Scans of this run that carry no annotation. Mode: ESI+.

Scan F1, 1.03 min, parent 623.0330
above 50% of base peak:
540.0048,623.0302
10-50%:
393.9687,413.9759,415.9707,455.9845,475.9932,477.9866,541.0079,558.0167

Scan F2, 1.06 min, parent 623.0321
above 50% of base peak:
540.0053,623.0319
10-50%:
331.9530,393.9687,413.9753,415.9716,455.9863,475.9927,477.9883,558.0159

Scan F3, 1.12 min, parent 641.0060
above 50% of base peak:
602.0183
10-50%:
603.0319,641.0024
below 10%:
355.2230,357.1743,441.0267,477.0220,491.2995,538.0467,601.9681

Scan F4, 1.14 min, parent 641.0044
above 50% of base peak:
602.0234
10-50%:
133.0527,538.0007,540.0092,603.0220,605.0318
below 10%:
213.1070,254.1015,580.5438,601.9563

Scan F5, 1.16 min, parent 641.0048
above 50% of base peak:
602.0225
10-50%:
539.9905,641.0027
below 10%:
125.0385,307.1248,374.1451,455.9856,582.0290,601.9647,603.0278

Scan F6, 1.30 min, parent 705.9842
above 50% of base peak:
644.0085
10-50%:
602.0244,622.0206,645.0159,705.9926
below 10%:
102.9728,186.0036,473.8785,603.0397,624.2425

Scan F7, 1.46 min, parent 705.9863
above 50% of base peak:
644.0093,705.9858
10-50%:
602.0222
below 10%:
221.0537,359.2032,393.9531,435.9734,582.0089,645.0325,685.9761

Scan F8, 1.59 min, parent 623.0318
above 50% of base peak:
540.0049,623.0311
10-50%:
393.9687,413.9756,415.9705,455.9877,475.9927,477.9872,541.0070,558.0149

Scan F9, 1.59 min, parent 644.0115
above 50% of base peak:
644.0152
10-50%:
540.0157,582.0026,582.0356,602.0224,637.9781
below 10%:
479.9944,538.0119,619.9622,639.9705

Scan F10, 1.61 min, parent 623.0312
above 50% of base peak:
540.0054,623.0317
10-50%:
331.9527,393.9701,413.9761,415.9720,455.9866,475.9925,477.9882,558.0165

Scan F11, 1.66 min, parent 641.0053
above 50% of base peak:
602.0215
below 10%:
271.9313,393.9672,503.1552,521.9916,540.0186,582.0141,603.0150,603.0601,640.9977

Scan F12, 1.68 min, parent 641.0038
above 50% of base peak:
602.0254
10-50%:
455.9871,603.0233,622.0275
below 10%:
301.1479,308.1279,540.0045,582.0000,582.0272,602.9663

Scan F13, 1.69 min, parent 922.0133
above 50% of base peak:
922.0076
below 10%:
171.1122,305.1349,380.9998,579.2642,583.1773,662.1984,709.0626,790.0004,799.9692

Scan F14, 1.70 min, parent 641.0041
above 50% of base peak:
602.0203
10-50%:
603.0198
below 10%:
301.0013,390.9120,455.9842,518.0049,538.0184,540.0008,582.0076,604.0257

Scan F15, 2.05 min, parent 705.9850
above 50% of base peak:
644.0114
10-50%:
602.0259,645.0110,705.9861
below 10%:
125.0164,448.1163,548.2015,578.1567,578.6019,582.0220

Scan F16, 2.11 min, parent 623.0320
above 50% of base peak:
540.0055,623.0317
10-50%:
331.9539,393.9704,413.9766,415.9719,455.9867,475.9935,477.9887,558.0157

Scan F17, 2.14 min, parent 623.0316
above 50% of base peak:
540.0048,623.0309
10-50%:
393.9696,413.9749,415.9720,455.9852,475.9922,477.9879,541.0079,558.0150

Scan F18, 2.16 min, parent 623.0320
above 50% of base peak:
540.0062,623.0316
10-50%:
393.9702,413.9764,415.9719,455.9869,475.9933,477.9890,541.0093,558.0162

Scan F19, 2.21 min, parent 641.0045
above 50% of base peak:
602.0226
below 10%:
159.1261,286.1073,310.1773,438.5251,456.0021,511.1075,518.0047,538.0084,603.0176

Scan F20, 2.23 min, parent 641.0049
above 50% of base peak:
602.0194
10-50%:
601.9398,603.0331
below 10%:
197.1364,282.0303,303.1428,309.9525,310.1248,518.0013,540.0397

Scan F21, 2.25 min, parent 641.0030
above 50% of base peak:
602.0246
10-50%:
213.1256,517.9979,603.0341,641.0059
below 10%:
393.9775,455.9823,520.0139,540.0062,582.0231

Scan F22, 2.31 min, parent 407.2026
above 50% of base peak:
248.1128
10-50%:
130.0907,230.1016
below 10%:
120.0819,131.0942,132.0828,144.1062,231.1095,244.1187,349.1891

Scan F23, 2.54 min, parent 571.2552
above 50% of base peak:
293.1728,301.0718
10-50%:
303.0717
below 10%:
146.0683,213.1261,226.0250,293.1386,294.1796,295.1603,302.0756

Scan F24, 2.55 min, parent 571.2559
above 50% of base peak:
293.1748,301.0723
10-50%:
294.1776
below 10%:
148.0588,226.0259,291.1549,292.1554,302.0753,303.0711,569.2730

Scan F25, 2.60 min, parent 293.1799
above 50% of base peak:
202.1085
10-50%:
102.0957,116.0763,123.1224,129.1058,145.0525,201.1261,203.1111,228.1233
below 10%:
110.0744

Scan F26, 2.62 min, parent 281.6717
above 50% of base peak:
120.0861,166.0642,237.1359
10-50%:
110.0752,116.0741,178.1338,204.0406,209.1438,220.1112,233.1445

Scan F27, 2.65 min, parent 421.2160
above 50% of base peak:
144.1059,262.1279
10-50%:
133.0547,136.0788,149.0782,173.1282,187.1115,244.1156,276.1435,421.2147

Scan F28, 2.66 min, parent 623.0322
above 50% of base peak:
540.0057,623.0311
10-50%:
393.9696,413.9769,415.9727,455.9864,475.9924,477.9890,541.0073,558.0164

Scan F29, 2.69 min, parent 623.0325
above 50% of base peak:
540.0056,623.0322
10-50%:
393.9689,413.9763,415.9717,455.9859,475.9934,477.9883,541.0090,558.0158

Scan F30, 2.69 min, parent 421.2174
above 50% of base peak:
144.1050,262.1280
10-50%:
98.1031,133.0525,220.0958,263.1269,276.1427
below 10%:
116.0769,244.1202,258.1393

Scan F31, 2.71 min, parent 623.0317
above 50% of base peak:
540.0053,623.0317
10-50%:
331.9536,393.9698,413.9765,415.9721,455.9864,475.9934,477.9887,558.0152

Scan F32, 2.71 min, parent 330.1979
above 50% of base peak:
237.1346,261.1338
10-50%:
110.0764,116.0752,166.0619,171.1519,213.1239,220.1089,233.1411,279.1451

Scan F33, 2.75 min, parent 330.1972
above 50% of base peak:
237.1347,261.1349
10-50%:
110.0769,166.0647,171.1508,213.1230,220.1082,231.1692,233.1398,279.1458

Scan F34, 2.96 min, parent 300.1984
above 50% of base peak:
143.1226,202.1093,216.1230
10-50%:
102.0972,123.1200,128.1142,145.0532,159.0697,217.1252,239.0910

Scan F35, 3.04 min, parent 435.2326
above 50% of base peak:
133.0533,276.1436
10-50%:
144.1040,234.1124,258.1323,277.1504
below 10%:
120.0879,130.0535,155.1187,257.1861

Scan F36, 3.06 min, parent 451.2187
above 50% of base peak:
136.0800,165.0565,173.1301,182.0836,268.0954
10-50%:
181.1004,199.1077,269.1022,296.1103,431.1860

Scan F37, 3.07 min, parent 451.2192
above 50% of base peak:
136.0799,165.0572,173.1309,181.0987,182.0829
10-50%:
171.1152,174.1319,199.1077,237.1224,268.0969

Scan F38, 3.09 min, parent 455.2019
above 50% of base peak:
132.0842,178.0881,296.1126
10-50%:
120.0855,200.1392,278.1013,297.1167
below 10%:
133.0886,179.0919,291.1703

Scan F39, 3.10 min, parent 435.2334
above 50% of base peak:
133.0529,276.1438
10-50%:
144.1057,258.1335
below 10%:
98.1023,132.0692,161.0483,230.1413,257.1853,277.1512

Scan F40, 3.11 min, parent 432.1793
above 50% of base peak:
133.0528,276.1447,317.0763
10-50%:
144.1052,157.0704,179.0500,200.1117,201.1259,258.1346,285.1286

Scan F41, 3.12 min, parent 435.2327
above 50% of base peak:
133.0536,276.1440
10-50%:
144.1061,258.1337
below 10%:
98.1029,134.0579,188.0713,201.1260,254.1479,277.1499

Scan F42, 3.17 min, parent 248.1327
above 50% of base peak:
159.0866
10-50%:
109.1058,160.0892
below 10%:
121.0423,122.0288,127.1138,161.1013,166.0523,205.1073

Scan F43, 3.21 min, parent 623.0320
above 50% of base peak:
540.0052,623.0326
10-50%:
136.0781,393.9693,413.9743,415.9709,455.9868,475.9922,477.9887,558.0165

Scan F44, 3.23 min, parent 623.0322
above 50% of base peak:
540.0056,623.0320
10-50%:
331.9540,393.9698,413.9756,415.9712,455.9856,475.9937,477.9879,558.0156

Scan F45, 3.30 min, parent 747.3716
above 50% of base peak:
136.0789
10-50%:
137.0818,159.0780,169.0982,282.1813,322.1400,332.1595,397.2084,603.3099
below 10%:
261.1249

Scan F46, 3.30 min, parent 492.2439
above 50% of base peak:
173.1295,228.0988
10-50%:
114.0589,120.0839,136.0806,141.1020,169.0995,186.1244,240.1406,282.1460

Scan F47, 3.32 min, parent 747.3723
above 50% of base peak:
136.0792
10-50%:
129.1055,137.0821,159.0769,169.0999,282.1812,322.1399,332.1587,397.2067,603.3092

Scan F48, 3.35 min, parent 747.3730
above 50% of base peak:
136.0792
10-50%:
137.0823,159.0778,169.0994,282.1800,322.1405,332.1565,397.2067,445.2414,490.2256

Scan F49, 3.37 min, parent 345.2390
above 50% of base peak:
114.1326
10-50%:
120.0857,175.1215,233.1649,288.2028
below 10%:
115.1357,185.1066,234.1676,261.1591,271.1752

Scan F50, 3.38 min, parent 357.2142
above 50% of base peak:
216.1255
10-50%:
123.1212,145.0539,159.0665,202.1082,203.1155
below 10%:
110.0729,124.1258,159.0873,201.1253

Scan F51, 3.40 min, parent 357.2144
above 50% of base peak:
202.1089,216.1249
10-50%:
99.0517,123.1212,145.0537,159.0680,199.1822,217.1270,245.1504,324.2145

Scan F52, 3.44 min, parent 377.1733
above 50% of base peak:
159.0859
10-50%:
122.0311,127.1152
below 10%:
109.1055,130.0533,142.0348,160.0906,161.0870,188.0394,248.1312

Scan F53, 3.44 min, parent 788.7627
above 50% of base peak:
187.1467
10-50%:
157.0982,185.0873,188.1486,215.1015,215.1411,244.1277,302.1717,325.1814,644.0174

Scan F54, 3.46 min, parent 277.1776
above 50% of base peak:
178.0522,234.1128,277.1763
10-50%:
166.0539
below 10%:
105.0772,145.0567,171.1145,179.0834,188.0763,219.0581

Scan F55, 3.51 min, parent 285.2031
above 50% of base peak:
216.1064,285.2043
10-50%:
145.1042,184.1380,196.1012
below 10%:
134.1078,145.0592,179.0760,191.0525,263.0666

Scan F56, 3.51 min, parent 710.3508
above 50% of base peak:
220.0973,248.0935,385.1515
10-50%:
136.0799,213.1261,221.0992,249.0947,386.1519,498.2339,499.2346

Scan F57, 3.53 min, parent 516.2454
above 50% of base peak:
220.0983
10-50%:
221.1015,248.0928
below 10%:
249.0968,385.1494

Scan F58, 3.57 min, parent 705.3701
above 50% of base peak:
136.0793,182.0831,211.1449,253.1183
10-50%:
183.1504,256.1302,282.1801,304.1287,369.2114,468.2820

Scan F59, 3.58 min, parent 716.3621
above 50% of base peak:
183.1491,211.1432
10-50%:
136.0756,159.0799,182.0836,256.1241,282.1773,310.2146,341.2181,369.2088

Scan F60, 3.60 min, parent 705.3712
above 50% of base peak:
136.0791,182.0827,253.1161
10-50%:
159.0788,183.1514,211.1424,256.1293,304.1294,369.2119,644.0042

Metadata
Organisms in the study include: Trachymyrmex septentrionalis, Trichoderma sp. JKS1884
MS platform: maXis
Material: fungus garden
Treatment: PBS control
Extract: dichloromethane:methanol 2:1
Time: day 4
Title: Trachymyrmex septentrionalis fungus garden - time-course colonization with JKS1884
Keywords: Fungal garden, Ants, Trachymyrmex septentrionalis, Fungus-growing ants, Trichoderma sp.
